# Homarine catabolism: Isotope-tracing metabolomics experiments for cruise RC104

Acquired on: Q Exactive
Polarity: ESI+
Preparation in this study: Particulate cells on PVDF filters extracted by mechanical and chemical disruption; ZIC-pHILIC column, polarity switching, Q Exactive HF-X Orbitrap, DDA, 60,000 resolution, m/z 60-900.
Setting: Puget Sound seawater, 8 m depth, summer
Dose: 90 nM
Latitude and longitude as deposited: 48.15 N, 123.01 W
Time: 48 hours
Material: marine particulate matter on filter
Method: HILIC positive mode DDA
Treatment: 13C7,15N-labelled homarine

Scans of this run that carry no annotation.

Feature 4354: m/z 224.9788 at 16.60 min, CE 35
large (above 33% of base peak) | 201.9630	176.0254	158.0148	219.9736	153.0093	134.9989	196.9577	178.9469
medium (8-33%) | 96.0812	208.1807	199.0411	224.9784	218.0837	181.0307
small (below 8%) | 179.0051	202.0219	69.0234	139.1230	70.0660	113.1078	165.1390	198.9714

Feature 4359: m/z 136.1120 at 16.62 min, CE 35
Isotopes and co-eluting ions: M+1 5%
large (above 33% of base peak) | 136.1121
small (below 8%) | 121.0889

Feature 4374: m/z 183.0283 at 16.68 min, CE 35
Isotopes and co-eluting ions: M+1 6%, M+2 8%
large (above 33% of base peak) | 155.0068	136.9964	178.0228
medium (8-33%) | 160.0123
small (below 8%) | 110.0716	154.0100	135.9916	166.1339	136.0002	118.9862	153.0096	183.0288	134.9990	99.9710

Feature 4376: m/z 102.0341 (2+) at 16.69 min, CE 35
large (above 33% of base peak) | 60.9584	79.0184	56.9655
medium (8-33%) | 88.0237	74.0970	97.0079	74.0607	67.5106	76.5157	90.5263	58.0659
small (below 8%) | 99.5315	59.0612	70.0132	120.0239	72.0814	78.9688	88.7264	168.8174	62.8287	189.4836	120.0322

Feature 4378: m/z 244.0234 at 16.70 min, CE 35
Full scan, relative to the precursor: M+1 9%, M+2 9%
large (above 33% of base peak) | 197.9917	179.9810
medium (8-33%) | 100.0247	118.0351	221.0077	202.9973	233.9671	238.9720	215.9563	238.9343
small (below 8%) | 226.1799	82.0144	232.9660	244.0235	214.9553	104.8871

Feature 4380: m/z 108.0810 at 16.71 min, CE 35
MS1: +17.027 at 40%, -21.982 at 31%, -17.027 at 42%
large (above 33% of base peak) | 108.0811
small (below 8%) | 64.0120	78.8893	75.1068	66.0166

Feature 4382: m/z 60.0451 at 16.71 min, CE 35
large (above 33% of base peak) | 60.0451	60.0644
medium (8-33%) | 60.0581

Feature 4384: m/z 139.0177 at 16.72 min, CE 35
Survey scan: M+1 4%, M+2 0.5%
large (above 33% of base peak) | 56.9656
medium (8-33%) | 116.0019	97.9917	74.0325
small (below 8%) | 134.0124

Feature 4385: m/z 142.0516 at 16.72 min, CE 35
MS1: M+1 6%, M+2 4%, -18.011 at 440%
large (above 33% of base peak) | 136.9962	96.0531
medium (8-33%) | 70.0660	61.9956

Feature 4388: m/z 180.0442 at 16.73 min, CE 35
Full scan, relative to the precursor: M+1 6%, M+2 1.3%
large (above 33% of base peak) | 153.0094	134.9989	176.0254	158.0148
small (below 8%) | 116.9885

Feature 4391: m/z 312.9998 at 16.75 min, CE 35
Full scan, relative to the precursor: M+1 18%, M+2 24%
large (above 33% of base peak) | 91.0548	176.0256	286.9063	158.0149	218.9526	304.9173
medium (8-33%) | 149.0236	289.9408	153.0095	218.9400	199.0413	284.9320	74.0188	195.1091	103.9109	181.0308	52.9472	116.9692	266.0464	271.8360

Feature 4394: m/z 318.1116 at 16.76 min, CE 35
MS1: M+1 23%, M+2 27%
large (above 33% of base peak) | 313.1064	290.0903	295.0959	248.0437
medium (8-33%) | 254.0328	289.9230	270.0645	272.0794	288.0746	215.8117	272.0440	294.9267	318.1114	230.0328	268.0485	219.0170
small (below 8%) | 215.7986	307.9346	201.0063	286.0591	288.9232	312.9038

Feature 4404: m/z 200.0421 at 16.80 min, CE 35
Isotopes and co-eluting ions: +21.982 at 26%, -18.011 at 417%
large (above 33% of base peak) | 194.9246	177.0265	150.9763	154.0104	135.9997	194.9871	159.0156
medium (8-33%) | 135.9918	176.9515	132.9661	134.0125	176.9806	75.1005	152.9740	176.0255	170.9841	105.0932	168.9874	134.9630	163.1544	68.9773	56.0295

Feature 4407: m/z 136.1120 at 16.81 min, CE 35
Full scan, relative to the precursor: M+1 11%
large (above 33% of base peak) | 136.1120
small (below 8%) | 121.0888

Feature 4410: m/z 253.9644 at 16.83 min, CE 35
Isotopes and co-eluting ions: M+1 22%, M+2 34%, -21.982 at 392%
large (above 33% of base peak) | 230.9487	212.9382	248.9467
medium (8-33%) | 253.9647
small (below 8%) | 249.0771	99.1028	226.9022	76.9110	242.2904	135.1332	145.0565

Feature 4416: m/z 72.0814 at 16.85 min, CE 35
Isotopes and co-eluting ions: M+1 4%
large (above 33% of base peak) | 72.0814
medium (8-33%) | 55.0550
small (below 8%) | 57.0581

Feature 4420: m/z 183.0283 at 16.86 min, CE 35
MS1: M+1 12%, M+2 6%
large (above 33% of base peak) | 155.0068	136.9963	178.0228
medium (8-33%) | 160.0122
small (below 8%) | 110.0716	154.0101	135.9917	183.0285	135.9997	153.0092	166.1338	134.9990	118.9860

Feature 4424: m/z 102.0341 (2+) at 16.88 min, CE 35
large (above 33% of base peak) | 60.9584	79.0185	56.9655	88.0236
medium (8-33%) | 74.0970	97.0080	67.5106	74.0606	58.0658	90.5262	76.5158
small (below 8%) | 99.5314	72.0814	120.0237	79.5200	59.0611	75.0050	72.4666	87.2308	72.4690	84.0450	85.5208

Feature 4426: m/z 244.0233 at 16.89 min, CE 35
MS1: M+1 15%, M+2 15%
large (above 33% of base peak) | 197.9917	179.9810	100.0247	118.0351
medium (8-33%) | 221.0078	202.9970	215.9564	233.9667	238.9718	238.9348
small (below 8%) | 226.1802	244.0233	214.9555	82.0144	237.9725	82.0670	69.0830	169.9095	125.0282	137.0242

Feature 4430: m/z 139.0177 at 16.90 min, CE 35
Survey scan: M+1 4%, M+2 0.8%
large (above 33% of base peak) | 56.9655
medium (8-33%) | 116.0021	97.9917	134.0127
small (below 8%) | 89.9508	121.1350

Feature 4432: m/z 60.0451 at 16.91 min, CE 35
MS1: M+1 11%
large (above 33% of base peak) | 60.0451	60.0644
medium (8-33%) | 60.0581

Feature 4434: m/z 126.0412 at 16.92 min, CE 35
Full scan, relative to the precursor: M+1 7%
large (above 33% of base peak) | 102.0223	120.0325	121.0358	121.0152	101.0253	103.0255	119.0358	85.0513
medium (8-33%) | 84.9601

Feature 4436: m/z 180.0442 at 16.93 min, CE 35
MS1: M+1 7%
large (above 33% of base peak) | 134.0125	116.0021	56.9655
medium (8-33%) | 97.9918	152.0230	157.0279
small (below 8%) | 153.0094	174.9916	134.9988	156.9805	139.0177	174.9845	175.0389	158.0146	100.0247	72.0801	118.0352

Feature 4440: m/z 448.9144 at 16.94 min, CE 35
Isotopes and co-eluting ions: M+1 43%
large (above 33% of base peak) | 288.9390	211.1163	210.1187	285.7355	83.0579	100.8716	376.7297	126.0211	85.0366	130.9781

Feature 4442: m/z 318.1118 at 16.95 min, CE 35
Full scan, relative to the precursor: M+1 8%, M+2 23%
large (above 33% of base peak) | 313.1064	290.0902	295.0959	248.0438
medium (8-33%) | 254.0331	270.0646	289.9233	288.0744	272.0431	318.1125	272.0797	294.9261	230.0332	268.0492	312.9036	219.0173
small (below 8%) | 313.0858	286.0587	307.9350	288.9244	201.0063	312.9387

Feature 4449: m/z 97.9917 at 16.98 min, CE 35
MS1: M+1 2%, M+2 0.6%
large (above 33% of base peak) | 56.9655

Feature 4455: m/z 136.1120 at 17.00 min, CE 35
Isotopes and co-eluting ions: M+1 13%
large (above 33% of base peak) | 136.1121
small (below 8%) | 121.0887

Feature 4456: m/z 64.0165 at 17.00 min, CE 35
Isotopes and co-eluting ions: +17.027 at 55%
large (above 33% of base peak) | 53.6426	51.1546	52.5055

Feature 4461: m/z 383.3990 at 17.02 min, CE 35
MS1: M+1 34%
large (above 33% of base peak) | 266.9577	248.9464	310.9058	193.1330	316.8753	378.4434	68.9753	318.2856	136.8745
medium (8-33%) | 51.0099

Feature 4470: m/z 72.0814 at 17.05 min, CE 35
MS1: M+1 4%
large (above 33% of base peak) | 72.0814
medium (8-33%) | 55.0550
small (below 8%) | 57.0580	53.0394	56.0502

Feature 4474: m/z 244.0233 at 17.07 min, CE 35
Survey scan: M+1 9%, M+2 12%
large (above 33% of base peak) | 197.9917	179.9811	100.0248
medium (8-33%) | 118.0351	221.0079	202.9972	215.9563	238.9723	233.9665	226.1797
small (below 8%) | 238.9349	219.8497	219.8388	244.0231	127.9488	82.0142	202.9648	103.9676	156.9651	227.1835	75.0538	135.0799

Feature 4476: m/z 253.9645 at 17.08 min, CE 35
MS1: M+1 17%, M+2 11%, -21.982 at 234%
large (above 33% of base peak) | 212.9383	230.9487	248.9468
medium (8-33%) | 253.9640
small (below 8%) | 248.9599	69.0703	226.8993	186.9512	90.1133

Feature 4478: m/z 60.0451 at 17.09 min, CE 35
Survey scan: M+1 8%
large (above 33% of base peak) | 60.0451	60.0645
medium (8-33%) | 60.0582

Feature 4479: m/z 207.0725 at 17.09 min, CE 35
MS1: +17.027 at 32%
large (above 33% of base peak) | 143.0299	100.0247	161.0405
medium (8-33%) | 118.0349	184.0117	166.0461	148.1045	69.0182	71.9112	85.0044

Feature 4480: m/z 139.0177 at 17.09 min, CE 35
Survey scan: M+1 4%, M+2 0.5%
large (above 33% of base peak) | 56.9656
medium (8-33%) | 116.0021	134.0126	97.9918
small (below 8%) | 72.0712	103.9943	71.1001	129.9189

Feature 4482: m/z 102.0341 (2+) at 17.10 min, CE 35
large (above 33% of base peak) | 60.9584	79.0185	56.9656	88.0237
medium (8-33%) | 74.0971	97.0080	67.5107	74.0608	76.5157	58.0658	90.5262
small (below 8%) | 120.0237	70.0132	99.5316	63.1180	123.6733	78.9974	55.8781	96.1282	156.3057	181.0831	76.2624

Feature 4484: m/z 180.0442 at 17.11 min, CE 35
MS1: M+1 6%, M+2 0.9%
large (above 33% of base peak) | 134.0125	116.0022	56.9655
medium (8-33%) | 97.9918	152.0230	157.0287	134.9988
small (below 8%) | 153.0093	174.9915	156.9807	176.0253	100.0248	139.0175	158.0145

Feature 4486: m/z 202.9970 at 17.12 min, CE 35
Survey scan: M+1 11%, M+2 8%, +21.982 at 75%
large (above 33% of base peak) | 197.9918	100.0247	179.9812	118.0351
medium (8-33%) | 179.9907	198.0013	174.9849	128.9534	82.0143	202.9971
small (below 8%) | 156.9746	161.0961	123.0405	141.0506	144.9274

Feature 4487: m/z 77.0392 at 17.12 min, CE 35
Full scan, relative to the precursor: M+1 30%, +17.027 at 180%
large (above 33% of base peak) | 77.0393	51.0238	75.2153	69.1138	56.2710	53.3352

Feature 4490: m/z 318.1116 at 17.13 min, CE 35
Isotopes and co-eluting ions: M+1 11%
large (above 33% of base peak) | 313.1062	290.0902	295.0956	248.0435
medium (8-33%) | 254.0328	270.0641	288.0748	272.0797	272.0437	318.1123	230.0327	289.9235	294.9281	268.0492	219.0170
small (below 8%) | 312.9041	313.0857	286.0594	307.9353	301.9761	290.9202	201.0070

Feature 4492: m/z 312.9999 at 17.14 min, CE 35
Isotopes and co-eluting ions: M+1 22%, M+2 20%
large (above 33% of base peak) | 91.0547	176.0255	219.9960	286.9059	149.0234
medium (8-33%) | 304.9170	158.0149	289.9400	199.0411	153.0095	271.9292	181.0303	134.9989	200.2159	103.9502	193.1338	72.0397	72.0748

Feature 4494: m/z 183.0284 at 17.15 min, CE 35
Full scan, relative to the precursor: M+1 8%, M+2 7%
large (above 33% of base peak) | 155.0067	136.9963	178.0227
medium (8-33%) | 160.0122
small (below 8%) | 110.0716	154.0098	183.0283	135.9996	166.1339	135.9918	118.9862	153.0095	134.9990	117.9813

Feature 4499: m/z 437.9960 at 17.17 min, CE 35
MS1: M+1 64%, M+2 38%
large (above 33% of base peak) | 274.9597	328.1424	346.2313	245.2935	108.9879	79.9737	239.1505
medium (8-33%) | 148.0677	63.8949	53.8960

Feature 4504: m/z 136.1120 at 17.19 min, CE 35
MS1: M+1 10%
large (above 33% of base peak) | 136.1120
small (below 8%) | 121.0887

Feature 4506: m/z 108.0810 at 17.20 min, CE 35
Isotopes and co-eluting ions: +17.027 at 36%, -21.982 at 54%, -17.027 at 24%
large (above 33% of base peak) | 108.0811
small (below 8%) | 73.1378	81.2819	69.0835	84.1450	61.4956	51.6546	61.1994

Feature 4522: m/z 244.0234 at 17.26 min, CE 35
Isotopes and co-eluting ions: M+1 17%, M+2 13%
large (above 33% of base peak) | 197.9918	179.9812	100.0247
medium (8-33%) | 118.0350	202.9972	233.9665	221.0077	238.9337	215.9566	238.9725
small (below 8%) | 226.1796	179.9898	232.9661	214.9554	75.0344	75.0846	69.0555	237.0267	209.0859	148.1720	206.9002	215.9663

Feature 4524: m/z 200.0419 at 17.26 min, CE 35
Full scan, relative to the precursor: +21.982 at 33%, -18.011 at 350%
large (above 33% of base peak) | 177.0261	194.9247	154.0099	159.0153	135.9997	150.9763
medium (8-33%) | 152.9739	135.9919	168.9867	177.0182	99.9710	134.9633	117.9814	134.0127	153.0088	92.0846	147.8531	63.9888	112.1365

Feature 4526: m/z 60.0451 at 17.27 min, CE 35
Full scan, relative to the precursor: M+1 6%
large (above 33% of base peak) | 60.0451	60.0645
medium (8-33%) | 60.0582

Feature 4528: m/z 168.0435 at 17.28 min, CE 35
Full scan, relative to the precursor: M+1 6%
large (above 33% of base peak) | 145.0276	102.0222	120.0326	163.0382
medium (8-33%) | 122.0118	140.0222	168.0435
small (below 8%) | 163.0199	84.0119	125.0380	143.0486	104.0016	127.0172	119.0360	140.0040	144.0310	101.0255	78.0225	123.0006	72.0938	166.1539	69.0985

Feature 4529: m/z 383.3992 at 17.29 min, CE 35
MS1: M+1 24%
large (above 33% of base peak) | 217.1606
medium (8-33%) | 266.9577	282.9345	316.8751	248.9458	193.1337	301.9947	310.9058	51.9606	290.9236	104.0526	260.9116	207.9118	185.1942	71.9911	225.1859	216.0719	265.2074

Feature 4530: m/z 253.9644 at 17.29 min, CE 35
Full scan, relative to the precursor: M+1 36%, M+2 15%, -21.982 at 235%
large (above 33% of base peak) | 230.9487	212.9382
medium (8-33%) | 248.9470	253.9644
small (below 8%) | 161.0791	101.9408	203.1121	126.0892	75.0773

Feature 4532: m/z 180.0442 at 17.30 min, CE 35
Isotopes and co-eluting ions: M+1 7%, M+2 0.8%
large (above 33% of base peak) | 153.0093	134.9988	176.0253	158.0148
small (below 8%) | 116.9885

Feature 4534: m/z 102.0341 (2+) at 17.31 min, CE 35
large (above 33% of base peak) | 60.9584	79.0184	56.9655	88.0236
medium (8-33%) | 74.0971	97.0081	76.5157	67.5105	74.0607	90.5263	58.0658
small (below 8%) | 120.0242	59.0610	72.0814	123.6511	57.6934	56.0502	94.2653	179.9775	56.6822	184.1029	68.9336

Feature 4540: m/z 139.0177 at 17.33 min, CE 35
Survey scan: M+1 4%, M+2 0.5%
large (above 33% of base peak) | 56.9655
medium (8-33%) | 116.0021	97.9917
small (below 8%) | 134.0125	83.9985	50.0713	110.0232	96.0087

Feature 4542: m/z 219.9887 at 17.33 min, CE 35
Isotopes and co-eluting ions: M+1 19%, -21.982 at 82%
large (above 33% of base peak) | 161.0960	196.9733
medium (8-33%) | 178.9628	203.1067
small (below 8%) | 170.9755	219.9892	214.9556	175.1117	164.1067	152.9649	146.0720	111.1058	154.1803	58.9629

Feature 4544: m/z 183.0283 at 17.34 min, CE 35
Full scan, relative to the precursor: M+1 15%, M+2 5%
large (above 33% of base peak) | 155.0068	136.9964	178.0228
medium (8-33%) | 160.0123
small (below 8%) | 110.0717	154.0103	135.9917	183.0286	166.1340	135.9996	153.0096	134.9991	118.9862	117.9814

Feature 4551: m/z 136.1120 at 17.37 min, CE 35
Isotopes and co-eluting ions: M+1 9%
large (above 33% of base peak) | 136.1121
small (below 8%) | 121.0888

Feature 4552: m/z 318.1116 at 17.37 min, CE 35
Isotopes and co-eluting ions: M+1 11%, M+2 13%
large (above 33% of base peak) | 313.1064	290.0903	295.0958	248.0436
medium (8-33%) | 254.0331	270.0640	288.0749	318.1125	230.0328	272.0801	289.9239	272.0432	268.0487	219.0172	294.9282
small (below 8%) | 201.0066	286.0597	128.0555	294.8932	211.9187	293.0803	312.9034

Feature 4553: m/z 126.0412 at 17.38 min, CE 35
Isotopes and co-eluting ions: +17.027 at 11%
large (above 33% of base peak) | 102.0222	120.0325	103.0254	121.0360	101.0256	121.0151	119.0359
medium (8-33%) | 84.9603	83.0151	85.0511	60.9757	102.9558

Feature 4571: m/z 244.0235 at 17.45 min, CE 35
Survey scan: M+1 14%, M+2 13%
large (above 33% of base peak) | 197.9918	179.9811	100.0248
medium (8-33%) | 118.0350	221.0077	202.9973	238.9717	233.9667	218.9574	215.9565	226.1799
small (below 8%) | 238.9341	238.9464	244.0235	214.9554
